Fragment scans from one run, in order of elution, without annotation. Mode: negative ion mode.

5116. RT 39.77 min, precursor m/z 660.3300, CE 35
266.105 8
267.167 10
413.304 4
414.245 11
415.327 14
488.289 5
489.338 6
528.398 11
529.431 32
530.384 100
531.442 20
597.368 14
615.477 11
616.471 8
641.370 52
642.351 13

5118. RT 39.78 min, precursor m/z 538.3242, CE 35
284.172 6
437.450 14
494.407 100

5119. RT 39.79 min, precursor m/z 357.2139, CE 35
130.030 5
226.125 10
243.181 23
323.223 100
340.248 94

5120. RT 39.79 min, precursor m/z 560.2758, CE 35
516.305 100
542.396 4

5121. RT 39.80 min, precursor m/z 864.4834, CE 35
537.373 7
705.405 6
776.586 9
820.503 100

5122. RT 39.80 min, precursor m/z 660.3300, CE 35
244.286 5
266.276 11
267.267 4
268.335 4
414.265 19
415.252 15
430.727 5
489.408 9
512.468 5
528.197 12
529.521 40
530.405 100
531.452 24
553.805 6
562.568 6
597.410 11
615.584 15
616.443 6
629.505 8
630.324 12
637.353 7
641.289 86
642.309 25

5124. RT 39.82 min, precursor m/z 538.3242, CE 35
284.270 5
437.335 14
494.447 100

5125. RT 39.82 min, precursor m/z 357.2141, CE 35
226.086 9
243.232 22
323.203 89
340.324 100

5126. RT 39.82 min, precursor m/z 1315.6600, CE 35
421.379 37
422.424 17
572.494 99
879.984 19
931.900 9
982.873 34
993.605 35
1024.621 25
1237.533 19
1271.649 22
1283.687 46
1293.271 40
1293.889 90
1297.371 100

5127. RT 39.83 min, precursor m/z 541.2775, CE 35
298.248 69
299.279 17
426.281 100
427.291 25

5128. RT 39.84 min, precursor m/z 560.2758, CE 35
516.300 100
542.438 4

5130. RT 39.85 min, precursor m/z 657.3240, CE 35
243.135 6
266.272 12
413.379 21
430.402 4
487.325 8
510.270 5
528.342 100
595.413 8
613.503 11
639.316 38

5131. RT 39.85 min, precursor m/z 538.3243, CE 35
284.196 5
437.438 14
494.404 100

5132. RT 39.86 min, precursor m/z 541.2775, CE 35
298.219 72
299.286 14
426.265 100
427.361 19

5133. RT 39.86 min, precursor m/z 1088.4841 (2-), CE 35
943.029 100
1066.576 4
1595.682 4
1886.795 8

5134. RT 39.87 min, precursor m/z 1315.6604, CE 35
1161.838 44
1183.833 10
1253.702 44
1255.096 26
1270.064 100
1270.912 30
1271.638 74
1292.849 31
1297.386 25

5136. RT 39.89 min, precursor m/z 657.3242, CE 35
243.150 6
266.150 14
413.383 23
487.355 11
510.323 6
528.354 100
595.427 8
613.521 11
639.302 41

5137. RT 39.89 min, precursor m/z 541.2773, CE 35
298.207 72
299.271 19
426.288 100
427.276 27

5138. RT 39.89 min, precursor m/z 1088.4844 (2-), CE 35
942.988 100
1595.499 7
1886.604 8

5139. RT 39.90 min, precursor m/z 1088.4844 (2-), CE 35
942.990 100
943.648 21
956.137 5
1066.635 6
1886.819 10

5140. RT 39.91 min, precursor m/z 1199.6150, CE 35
541.320 9
751.517 12
799.626 17
1041.465 19
1084.956 15
1180.997 100

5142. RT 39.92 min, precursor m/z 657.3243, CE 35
243.164 6
266.197 18
413.390 26
487.290 6
510.296 6
528.343 100
595.364 10
613.486 12
639.428 40

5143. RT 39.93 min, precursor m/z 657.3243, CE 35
243.158 7
248.216 4
266.207 18
413.296 19
414.346 6
487.330 9
510.300 6
528.372 100
529.431 32
595.433 10
596.376 5
613.373 10
614.463 5
639.369 47
640.448 17

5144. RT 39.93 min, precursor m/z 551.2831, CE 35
418.440 5
436.331 100
533.277 18

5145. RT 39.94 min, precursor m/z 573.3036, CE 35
206.050 7
207.196 4
209.121 100
217.093 54
224.187 21
234.084 4
242.080 80
286.183 7
348.108 8
355.324 10
426.314 8
427.297 4
512.462 5
527.308 6
529.287 15
554.261 21
555.417 66
556.422 5

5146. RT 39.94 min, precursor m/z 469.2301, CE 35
340.238 100

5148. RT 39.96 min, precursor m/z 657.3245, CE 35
243.121 7
248.108 5
266.205 17
413.266 22
414.337 9
487.293 9
510.305 4
528.384 100
529.459 33
595.372 9
596.483 5
613.424 11
614.544 5
639.359 47
640.411 17

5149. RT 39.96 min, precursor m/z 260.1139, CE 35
127.957 100
130.947 22
216.197 8
242.104 64

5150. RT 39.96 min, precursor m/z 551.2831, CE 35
418.274 5
436.315 100
533.312 18

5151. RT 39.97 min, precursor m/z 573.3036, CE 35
206.065 9
209.231 100
217.032 74
224.085 16
242.115 88
286.233 7
311.238 8
330.193 5
348.297 5
355.352 6
426.267 10
427.321 5
511.659 6
527.472 7
528.421 5
529.495 20
554.384 24
555.397 55
556.337 5

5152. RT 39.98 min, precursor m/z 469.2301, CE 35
340.243 100

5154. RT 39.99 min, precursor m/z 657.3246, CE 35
243.152 7
248.192 5
266.151 16
413.271 23
414.381 8
487.323 10
510.345 6
528.376 100
529.371 28
595.423 13
596.345 5
613.438 12
614.487 5
639.365 45
640.354 14

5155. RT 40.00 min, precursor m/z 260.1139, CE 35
127.918 100
130.923 22
216.204 11
242.100 63

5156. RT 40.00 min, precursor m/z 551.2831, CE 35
418.295 6
436.336 100
533.310 19

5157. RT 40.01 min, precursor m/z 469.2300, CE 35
340.294 100

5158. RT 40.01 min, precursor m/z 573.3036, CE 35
206.069 13
209.243 100
217.065 65
224.046 25
242.169 74
286.231 7
355.399 10
426.388 9
427.360 6
511.419 6
512.383 5
527.376 5
529.275 20
554.323 28
555.353 70

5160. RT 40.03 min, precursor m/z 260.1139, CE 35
127.952 100
130.981 19
216.092 9
242.040 64

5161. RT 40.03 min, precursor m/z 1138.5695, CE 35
755.505 5
773.445 11
1005.664 4
1006.605 7
1023.551 100
1120.474 28

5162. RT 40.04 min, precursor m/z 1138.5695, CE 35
517.410 4
756.453 4
773.419 12
774.362 4
1006.442 11
1007.530 5
1023.600 100
1024.590 56
1120.508 33
1121.528 16

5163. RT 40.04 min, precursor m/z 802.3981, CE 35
241.094 26
357.215 17
428.251 12
442.279 12
478.435 35
479.134 14
480.269 29
563.808 25
581.596 56
599.692 8
653.666 38
654.672 14
687.756 21
757.554 65
758.450 37
766.041 16
771.633 60
773.473 17
781.052 47
784.418 100
792.848 32
793.671 13

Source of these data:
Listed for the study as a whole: food metagenome, blank sample
MS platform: LTQ-FT (Thermo Fisher Scientific)
This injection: organism: food metagenome; food: Cheese (Parmesan)
Study: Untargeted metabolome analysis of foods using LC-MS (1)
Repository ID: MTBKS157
